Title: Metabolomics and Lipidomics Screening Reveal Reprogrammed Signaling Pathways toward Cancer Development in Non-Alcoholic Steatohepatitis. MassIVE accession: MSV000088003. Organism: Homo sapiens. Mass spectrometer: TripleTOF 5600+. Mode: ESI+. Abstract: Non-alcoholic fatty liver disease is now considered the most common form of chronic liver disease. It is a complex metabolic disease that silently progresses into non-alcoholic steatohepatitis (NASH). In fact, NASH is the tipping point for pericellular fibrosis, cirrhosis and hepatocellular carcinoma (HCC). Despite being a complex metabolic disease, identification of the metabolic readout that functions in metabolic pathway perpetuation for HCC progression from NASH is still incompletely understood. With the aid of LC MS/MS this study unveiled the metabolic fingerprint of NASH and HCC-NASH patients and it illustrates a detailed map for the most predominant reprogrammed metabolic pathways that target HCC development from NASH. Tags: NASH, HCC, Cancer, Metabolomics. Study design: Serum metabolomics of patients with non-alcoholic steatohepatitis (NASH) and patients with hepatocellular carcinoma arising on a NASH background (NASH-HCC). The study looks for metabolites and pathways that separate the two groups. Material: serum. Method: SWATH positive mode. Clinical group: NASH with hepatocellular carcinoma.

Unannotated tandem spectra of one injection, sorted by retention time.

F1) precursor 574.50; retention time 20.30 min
* 403.146=70
* 521.423=76
* 550.628=51
* 551.378=83
* 555.361=53
* 556.442=96
* 557.381=86
* 559.388=65
* 563.333=70
* 571.338=100

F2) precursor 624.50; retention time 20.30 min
* 355.070=66
* 601.443=43
* 605.376=34
* 609.471=34
* 610.180=100
* 611.177=78
* 612.188=40
* 613.194=50
* 614.472=27
* 621.398=44

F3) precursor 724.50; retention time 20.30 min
* 675.412=15
* 702.417=14
* 702.527=42
* 703.544=20
* 704.540=16
* 709.445=100
* 710.451=29
* 711.447=20
* 716.523=16
* 722.480=22

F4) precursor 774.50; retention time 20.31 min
* 753.490=100
* 754.484=60
* 755.491=64
* 758.221=73
* 758.529=48
* 760.594=48
* 761.573=49
* 766.544=48
* 767.491=94
* 768.502=71

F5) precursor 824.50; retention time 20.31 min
* 568.544=46
* 801.379=45
* 801.504=48
* 804.571=62
* 808.527=68
* 809.496=38
* 810.550=100
* 811.536=68
* 817.546=38
* 821.553=53

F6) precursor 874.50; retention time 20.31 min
* 855.555=79
* 856.539=53
* 861.500=55
* 861.605=45
* 863.493=100
* 865.511=53
* 866.518=69
* 869.554=86
* 870.530=47
* 871.513=49

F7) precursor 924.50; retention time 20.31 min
* 477.312=46
* 901.471=64
* 904.582=53
* 906.248=100
* 906.669=75
* 913.588=38
* 915.586=45
* 920.636=38
* 921.991=53
* 922.687=57

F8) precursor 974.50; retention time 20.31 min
* 525.290=53
* 528.288=57
* 678.391=69
* 951.439=55
* 952.815=58
* 953.609=55
* 963.611=78
* 966.690=100
* 967.663=55
* 972.579=56

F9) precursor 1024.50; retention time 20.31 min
* 1000.633=55
* 1001.631=99
* 1005.480=55
* 1005.525=74
* 1007.568=55
* 1009.655=69
* 1012.655=100
* 1013.686=60
* 1020.572=55
* 1021.614=85

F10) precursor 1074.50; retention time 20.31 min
* 583.261=52
* 1052.664=100
* 1053.422=50
* 1057.599=57
* 1058.587=46
* 1059.697=53
* 1061.635=50
* 1062.908=100
* 1063.541=57
* 1066.651=46

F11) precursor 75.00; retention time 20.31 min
* 53.001=11
* 53.038=5
* 55.053=5
* 57.057=6
* 59.049=100
* 60.048=9
* 61.030=5
* 69.045=8
* 70.066=9
* 72.080=7

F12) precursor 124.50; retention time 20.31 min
* 58.065=27
* 59.049=76
* 65.036=43
* 72.079=32
* 73.065=43
* 77.037=20
* 108.082=20
* 118.086=100
* 121.025=37
* 122.096=21

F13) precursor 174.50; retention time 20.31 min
* 59.048=12
* 73.063=14
* 102.089=11
* 135.043=12
* 135.098=18
* 149.022=48
* 158.153=100
* 162.112=11
* 163.126=11
* 172.100=13

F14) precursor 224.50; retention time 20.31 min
* 105.069=15
* 121.029=20
* 149.024=100
* 159.067=19
* 177.057=15
* 205.160=86
* 206.163=18
* 217.108=19
* 219.179=16
* 220.184=38

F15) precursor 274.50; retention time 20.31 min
* 57.069=4
* 81.070=3
* 95.084=3
* 121.027=3
* 149.023=100
* 150.026=11
* 205.085=7
* 245.228=3
* 256.301=5
* 270.280=10

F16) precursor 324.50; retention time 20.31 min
* 147.080=33
* 263.235=41
* 281.245=94
* 283.258=41
* 299.256=42
* 301.142=41
* 304.301=66
* 309.242=33
* 317.112=52
* 321.239=100

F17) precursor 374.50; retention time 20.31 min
* 149.023=100
* 195.120=27
* 331.263=31
* 333.279=46
* 343.261=21
* 347.298=22
* 349.281=27
* 357.277=70
* 363.302=38
* 366.294=25

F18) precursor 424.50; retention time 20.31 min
* 239.148=90
* 331.265=58
* 357.281=66
* 375.290=81
* 389.340=64
* 391.308=58
* 403.344=84
* 413.338=82
* 415.283=100
* 421.336=62

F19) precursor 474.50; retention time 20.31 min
* 411.325=51
* 429.336=92
* 431.352=64
* 447.347=100
* 449.359=53
* 461.324=48
* 465.358=91
* 466.354=49
* 467.371=55
* 468.385=47

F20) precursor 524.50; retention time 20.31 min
* 281.052=41
* 501.295=37
* 503.313=100
* 504.317=44
* 505.331=69
* 506.341=34
* 507.361=71
* 508.375=59
* 509.369=39
* 510.390=67

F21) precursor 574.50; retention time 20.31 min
* 403.146=56
* 517.385=61
* 519.404=55
* 553.397=69
* 555.358=57
* 556.443=100
* 557.382=59
* 559.398=55
* 567.326=60
* 571.333=98

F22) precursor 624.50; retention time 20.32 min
* 355.070=68
* 605.403=51
* 609.461=38
* 610.179=100
* 611.184=67
* 612.179=48
* 613.192=33
* 613.325=26
* 614.484=26
* 621.394=61

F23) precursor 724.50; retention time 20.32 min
* 701.413=16
* 702.547=24
* 703.395=15
* 703.533=23
* 705.404=16
* 709.450=100
* 710.451=34
* 715.433=20
* 716.520=21
* 722.497=22

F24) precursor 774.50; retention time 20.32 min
* 184.075=37
* 752.526=46
* 753.485=73
* 755.468=37
* 758.214=65
* 758.553=41
* 759.221=60
* 760.234=41
* 760.543=53
* 767.504=100

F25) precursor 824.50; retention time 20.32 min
* 550.509=44
* 802.539=43
* 804.550=79
* 805.586=41
* 809.472=41
* 811.510=100
* 812.532=77
* 815.530=42
* 817.425=45
* 819.534=45

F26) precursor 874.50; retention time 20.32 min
* 487.336=55
* 718.374=62
* 851.578=50
* 855.544=56
* 856.522=52
* 858.433=75
* 863.469=100
* 865.496=55
* 869.600=57
* 871.560=87

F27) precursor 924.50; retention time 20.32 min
* 487.350=55
* 503.324=45
* 532.369=45
* 754.333=51
* 908.613=59
* 910.547=76
* 914.586=45
* 919.574=52
* 920.600=49
* 922.008=100

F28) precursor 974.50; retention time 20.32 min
* 489.345=54
* 503.325=100
* 507.369=47
* 545.308=48
* 951.602=57
* 959.561=82
* 966.663=85
* 968.596=69
* 969.584=83
* 971.600=55

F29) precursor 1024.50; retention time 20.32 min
* 529.327=43
* 1002.560=42
* 1007.660=42
* 1011.571=58
* 1015.672=48
* 1016.667=40
* 1017.648=76
* 1018.560=100
* 1019.465=48
* 1022.556=40

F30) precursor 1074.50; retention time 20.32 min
* 1050.733=100
* 1051.680=68
* 1053.864=64
* 1057.674=68
* 1061.560=86
* 1066.557=71
* 1068.703=68
* 1069.951=93
* 1071.120=64
* 1071.674=61

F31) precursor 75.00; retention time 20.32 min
* 51.022=6
* 53.001=18
* 53.037=6
* 55.052=4
* 58.028=11
* 59.048=100
* 60.080=5
* 61.031=14
* 69.043=21
* 72.043=7

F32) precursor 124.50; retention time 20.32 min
* 58.064=25
* 59.048=69
* 65.038=34
* 72.080=22
* 73.064=28
* 93.057=15
* 107.071=16
* 118.084=100
* 121.030=29
* 122.097=24

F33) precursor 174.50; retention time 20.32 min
* 73.064=18
* 102.090=23
* 135.043=15
* 135.102=20
* 149.022=54
* 158.096=14
* 158.151=100
* 159.076=16
* 162.109=17
* 163.121=19

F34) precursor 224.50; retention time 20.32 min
* 129.064=21
* 133.097=23
* 149.022=100
* 159.066=22
* 205.159=94
* 206.162=21
* 207.171=23
* 214.091=19
* 219.175=22
* 220.179=35

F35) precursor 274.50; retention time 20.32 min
* 57.070=3
* 95.086=2
* 121.028=4
* 121.101=2
* 149.023=100
* 150.026=18
* 205.085=7
* 256.299=5
* 263.235=3
* 270.277=9

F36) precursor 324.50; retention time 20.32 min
* 147.079=59
* 263.236=59
* 281.246=100
* 282.251=43
* 283.261=46
* 301.139=52
* 304.297=66
* 309.240=42
* 317.112=72
* 321.238=90

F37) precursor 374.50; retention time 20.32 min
* 149.023=75
* 195.124=49
* 331.264=39
* 333.278=54
* 355.076=28
* 355.274=28
* 357.279=100
* 358.286=33
* 363.303=38
* 366.297=34

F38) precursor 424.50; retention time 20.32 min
* 133.091=48
* 239.150=100
* 331.264=65
* 357.281=69
* 375.290=67
* 401.281=58
* 403.328=57
* 413.343=61
* 415.283=86
* 421.334=49

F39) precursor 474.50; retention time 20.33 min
* 341.017=43
* 413.339=47
* 429.336=81
* 431.351=64
* 447.346=100
* 449.360=51
* 463.340=56
* 465.358=77
* 467.374=43
* 468.385=52

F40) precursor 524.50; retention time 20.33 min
* 501.296=36
* 503.314=100
* 504.319=35
* 505.332=72
* 506.332=33
* 507.364=59
* 508.375=50
* 509.376=43
* 510.392=50
* 521.323=35

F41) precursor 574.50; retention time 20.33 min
* 403.144=60
* 517.386=69
* 551.374=69
* 555.358=59
* 556.442=63
* 557.373=92
* 561.321=55
* 563.332=55
* 567.311=73
* 571.338=100

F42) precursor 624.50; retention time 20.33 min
* 355.071=59
* 609.462=36
* 610.188=100
* 611.187=55
* 612.187=45
* 613.204=31
* 614.485=22
* 617.390=31
* 621.397=53
* 622.399=30

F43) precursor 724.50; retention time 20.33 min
* 702.528=55
* 703.433=30
* 703.553=42
* 705.449=43
* 709.445=100
* 710.459=51
* 711.456=25
* 713.421=27
* 715.441=23
* 718.478=24

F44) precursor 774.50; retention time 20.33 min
* 752.520=62
* 753.481=100
* 755.450=67
* 758.220=94
* 759.225=60
* 760.229=55
* 760.592=59
* 761.215=57
* 767.480=87
* 768.487=93

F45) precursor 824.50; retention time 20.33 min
* 803.513=79
* 804.524=50
* 809.470=73
* 810.550=100
* 811.507=66
* 811.575=48
* 812.518=56
* 813.088=51
* 817.038=53
* 821.539=63

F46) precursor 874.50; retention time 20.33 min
* 851.538=67
* 853.490=52
* 855.534=100
* 856.555=63
* 857.289=55
* 858.550=61
* 861.478=65
* 867.486=65
* 868.480=55
* 870.517=80

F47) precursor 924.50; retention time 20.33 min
* 487.341=40
* 525.299=44
* 906.266=53
* 906.643=36
* 906.697=50
* 908.255=48
* 910.516=33
* 913.547=36
* 921.558=48
* 922.011=100

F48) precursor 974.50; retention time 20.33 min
* 489.353=63
* 507.373=60
* 951.584=81
* 951.813=70
* 954.811=64
* 958.577=56
* 962.156=73
* 967.698=100
* 969.611=62
* 970.592=100

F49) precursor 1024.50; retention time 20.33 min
* 546.331=56
* 581.267=51
* 1000.635=52
* 1001.629=52
* 1008.690=81
* 1009.657=55
* 1010.696=69
* 1011.641=100
* 1016.590=67
* 1022.666=58

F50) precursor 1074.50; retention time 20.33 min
* 1051.420=69
* 1053.667=100
* 1055.288=69
* 1059.619=77
* 1061.003=92
* 1061.555=74
* 1064.419=69
* 1065.559=81
* 1065.638=81
* 1067.725=77

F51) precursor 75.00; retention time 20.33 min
* 51.023=4
* 53.002=17
* 53.037=9
* 55.052=6
* 59.048=100
* 60.051=10
* 61.027=4
* 65.037=4
* 69.044=23
* 70.064=11

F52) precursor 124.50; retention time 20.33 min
* 58.064=50
* 59.049=54
* 65.037=39
* 72.080=20
* 73.064=32
* 77.037=23
* 108.079=24
* 118.085=100
* 121.029=21
* 122.093=17

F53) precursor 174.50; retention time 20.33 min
* 73.066=22
* 102.092=26
* 117.067=17
* 132.085=17
* 135.045=23
* 135.111=21
* 149.025=56
* 158.155=100
* 163.120=18
* 172.101=19

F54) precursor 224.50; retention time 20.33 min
* 129.065=18
* 149.025=100
* 155.075=19
* 159.065=30
* 173.083=25
* 177.055=21
* 205.159=77
* 217.106=26
* 219.176=26
* 220.184=32

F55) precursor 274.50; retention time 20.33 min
* 57.070=4
* 81.070=2
* 121.029=3
* 149.024=100
* 150.027=11
* 201.046=2
* 205.086=6
* 256.299=5
* 269.250=3
* 270.277=8

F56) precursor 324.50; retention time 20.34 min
* 95.083=29
* 147.079=35
* 263.238=30
* 281.248=58
* 300.352=25
* 301.143=35
* 304.302=60
* 317.114=50
* 321.242=100
* 322.250=27

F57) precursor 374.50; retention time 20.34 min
* 133.086=38
* 149.022=100
* 195.121=63
* 315.268=30
* 333.277=73
* 345.276=35
* 347.295=36
* 357.278=89
* 358.285=33
* 363.296=43

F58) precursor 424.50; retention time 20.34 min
* 129.018=66
* 185.081=86
* 239.148=100
* 331.264=66
* 357.278=79
* 375.291=68
* 391.307=77
* 403.326=91
* 413.341=91
* 415.282=97

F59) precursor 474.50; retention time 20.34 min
* 283.175=43
* 411.326=49
* 429.336=80
* 431.351=65
* 447.348=100
* 449.360=61
* 463.339=59
* 465.354=92
* 467.369=47
* 468.380=54

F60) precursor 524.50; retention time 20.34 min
* 281.051=30
* 501.297=33
* 503.313=100
* 504.315=36
* 505.329=59
* 507.360=63
* 508.373=54
* 510.394=51
* 513.352=37
* 521.319=36

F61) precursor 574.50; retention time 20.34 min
* 517.391=63
* 521.424=55
* 551.390=53
* 555.364=80
* 557.378=94
* 559.394=66
* 561.412=60
* 563.336=62
* 567.332=88
* 571.342=100

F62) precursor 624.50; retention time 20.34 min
* 355.068=68
* 600.467=51
* 605.432=31
* 609.467=45
* 610.186=98
* 611.190=59
* 612.183=59
* 613.197=50
* 621.395=100
* 622.401=51

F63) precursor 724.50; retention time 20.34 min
* 701.398=17
* 702.539=49
* 703.545=34
* 704.438=19
* 709.443=100
* 710.448=43
* 713.435=19
* 715.470=20
* 717.427=23
* 722.499=20

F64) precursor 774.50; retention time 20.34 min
* 753.475=100
* 754.474=58
* 758.223=70
* 758.544=43
* 759.231=62
* 759.484=57
* 760.220=57
* 760.579=49
* 767.489=77
* 768.485=53

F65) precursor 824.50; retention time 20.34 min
* 441.185=100
* 449.302=37
* 803.529=50
* 804.541=68
* 810.544=53
* 813.517=60
* 815.682=45
* 817.584=45
* 820.563=42
* 821.548=37

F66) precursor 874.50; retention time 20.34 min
* 852.536=57
* 854.602=53
* 855.549=64
* 856.564=81
* 861.510=51
* 861.646=57
* 867.444=47
* 867.543=100
* 868.460=53
* 872.542=58

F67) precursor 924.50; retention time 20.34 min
* 523.350=32
* 904.456=43
* 906.264=55
* 906.678=49
* 907.692=38
* 908.267=61
* 908.554=35
* 915.571=73
* 922.003=100
* 922.654=48

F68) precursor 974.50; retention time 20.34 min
* 487.332=39
* 503.314=51
* 504.325=47
* 507.369=35
* 517.284=46
* 959.562=35
* 963.597=38
* 965.708=58
* 966.672=100
* 967.675=32

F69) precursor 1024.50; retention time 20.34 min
* 541.264=78
* 543.287=81
* 546.338=73
* 551.326=100
* 555.350=79
* 1000.662=73
* 1003.350=73
* 1019.599=95
* 1019.700=74
* 1021.539=95

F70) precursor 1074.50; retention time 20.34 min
* 1051.565=64
* 1052.487=76
* 1056.491=58
* 1059.692=79
* 1061.556=88
* 1062.595=100
* 1064.599=62
* 1065.555=56
* 1066.641=59
* 1072.396=59

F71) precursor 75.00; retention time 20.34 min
* 53.001=10
* 53.038=6
* 57.060=6
* 58.026=4
* 58.059=4
* 59.048=100
* 60.046=9
* 61.029=12
* 69.042=11
* 70.064=6

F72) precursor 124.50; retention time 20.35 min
* 58.066=43
* 59.050=62
* 65.039=33
* 72.082=20
* 73.065=40
* 108.082=24
* 118.087=100
* 120.080=18
* 121.030=19
* 122.099=23

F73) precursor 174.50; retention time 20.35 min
* 73.065=27
* 102.093=14
* 130.066=15
* 135.046=24
* 135.104=20
* 149.024=62
* 157.091=15
* 158.156=100
* 162.120=16
* 163.039=16

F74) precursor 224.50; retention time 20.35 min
* 129.068=20
* 149.024=83
* 159.066=32
* 177.124=23
* 205.158=100
* 206.164=25
* 207.167=21
* 219.177=21
* 220.182=38
* 222.112=21

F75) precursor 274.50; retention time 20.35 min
* 57.069=4
* 95.084=3
* 121.027=5
* 149.022=100
* 150.025=9
* 205.085=7
* 256.296=6
* 263.234=3
* 269.246=3
* 270.277=7

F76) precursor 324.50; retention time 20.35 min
* 133.097=38
* 147.079=39
* 151.098=33
* 197.932=32
* 263.235=39
* 281.250=94
* 282.251=32
* 304.301=93
* 317.112=45
* 321.238=100

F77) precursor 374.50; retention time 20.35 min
* 133.091=34
* 149.024=100
* 195.122=63
* 331.262=37
* 333.279=50
* 349.279=28
* 355.266=28
* 357.278=80
* 363.308=52
* 366.293=28

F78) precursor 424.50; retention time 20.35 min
* 129.019=69
* 139.003=42
* 157.013=47
* 185.080=100
* 239.149=46
* 259.153=59
* 329.159=49
* 375.290=39
* 403.231=39
* 415.281=35

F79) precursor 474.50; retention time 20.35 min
* 411.323=39
* 413.342=42
* 429.337=77
* 431.355=66
* 447.346=100
* 449.360=55
* 463.344=60
* 465.356=91
* 467.371=58
* 468.383=48

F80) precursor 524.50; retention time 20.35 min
* 281.051=31
* 501.294=37
* 503.314=100
* 504.317=41
* 505.327=71
* 507.360=73
* 508.370=52
* 510.391=39
* 513.354=33
* 521.315=30

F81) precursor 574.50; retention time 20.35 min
* 517.390=51
* 550.629=54
* 551.380=64
* 553.410=73
* 555.357=52
* 557.380=83
* 559.390=57
* 563.334=70
* 567.309=60
* 571.343=100

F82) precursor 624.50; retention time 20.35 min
* 355.073=57
* 600.474=42
* 601.445=43
* 609.475=37
* 610.186=100
* 611.185=57
* 612.181=49
* 613.203=37
* 621.398=79
* 622.403=28

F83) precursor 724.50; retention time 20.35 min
* 425.212=21
* 701.400=36
* 702.535=40
* 703.543=29
* 704.381=19
* 709.450=100
* 710.442=50
* 713.412=31
* 715.487=27
* 716.526=31

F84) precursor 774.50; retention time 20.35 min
* 753.478=98
* 754.474=58
* 758.232=77
* 758.541=55
* 759.223=75
* 760.206=71
* 760.535=80
* 761.561=56
* 763.443=46
* 767.483=100

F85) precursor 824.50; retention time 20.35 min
* 425.210=65
* 441.187=100
* 804.521=56
* 810.560=66
* 811.521=75
* 814.619=41
* 815.568=39
* 815.697=47
* 817.525=40
* 818.564=66

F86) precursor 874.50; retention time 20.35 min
* 718.387=52
* 855.545=62
* 856.552=100
* 857.483=88
* 861.526=57
* 862.562=60
* 867.519=70
* 868.596=77
* 869.548=77
* 871.604=79

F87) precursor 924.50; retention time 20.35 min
* 513.353=57
* 900.543=54
* 903.649=48
* 904.086=58
* 906.647=53
* 907.544=50
* 908.251=58
* 910.549=52
* 922.012=100
* 922.652=69

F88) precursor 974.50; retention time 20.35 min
* 545.319=56
* 902.235=60
* 953.505=87
* 953.648=87
* 954.869=87
* 955.415=56
* 956.388=56
* 963.634=100
* 966.693=81
* 972.518=88

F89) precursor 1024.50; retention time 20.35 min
* 1001.642=78
* 1003.618=68
* 1005.618=73
* 1006.422=52
* 1010.588=52
* 1011.841=63
* 1015.672=100
* 1016.550=60
* 1018.534=68
* 1021.651=81

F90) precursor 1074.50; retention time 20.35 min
* 563.266=58
* 569.302=35
* 635.319=49
* 1052.718=63
* 1055.612=57
* 1064.889=34
* 1066.467=100
* 1070.602=41
* 1071.573=55
* 1072.672=57

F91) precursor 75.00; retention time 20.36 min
* 53.001=20
* 53.038=7
* 55.055=4
* 59.049=100
* 60.049=8
* 61.031=10
* 69.045=15
* 70.065=6
* 72.080=4
* 73.066=3

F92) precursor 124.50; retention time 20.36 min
* 58.065=36
* 59.049=87
* 65.039=51
* 72.081=53
* 73.064=50
* 77.039=28
* 93.056=21
* 107.072=20
* 118.087=100
* 121.029=38

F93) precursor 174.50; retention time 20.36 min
* 73.065=27
* 102.091=19
* 133.100=20
* 135.044=25
* 135.102=28
* 149.022=64
* 158.097=18
* 158.153=100
* 162.111=19
* 163.123=21

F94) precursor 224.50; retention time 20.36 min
* 91.052=17
* 133.096=19
* 145.103=15
* 147.114=14
* 149.022=89
* 159.065=30
* 177.054=18
* 205.158=100
* 219.173=14
* 220.179=32

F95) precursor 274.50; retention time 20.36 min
* 57.069=3
* 95.084=3
* 121.029=3
* 149.023=100
* 150.026=13
* 205.086=7
* 251.204=3
* 256.302=6
* 269.244=3
* 270.278=8

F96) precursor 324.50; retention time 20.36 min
* 147.080=62
* 263.240=50
* 269.246=41
* 281.247=82
* 301.140=46
* 304.299=100
* 309.235=52
* 312.324=46
* 317.117=54
* 321.240=78

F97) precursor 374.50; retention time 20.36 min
* 133.094=24
* 149.025=100
* 185.084=31
* 195.124=74
* 333.282=68
* 351.293=33
* 355.071=32
* 357.282=72
* 360.361=25
* 363.307=29

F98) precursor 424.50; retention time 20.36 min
* 129.017=70
* 139.001=42
* 157.013=41
* 185.080=100
* 213.074=24
* 217.034=25
* 259.153=44
* 273.095=30
* 329.158=43
* 403.233=26

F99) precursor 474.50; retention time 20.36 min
* 411.324=53
* 413.340=47
* 429.336=84
* 431.352=59
* 447.346=100
* 449.362=49
* 463.336=63
* 465.357=80
* 467.369=58
* 468.386=54

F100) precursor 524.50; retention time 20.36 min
* 281.051=31
* 473.362=39
* 503.314=100
* 504.315=36
* 505.333=63
* 507.366=72
* 508.373=53
* 510.391=42
* 513.353=37
* 521.322=36
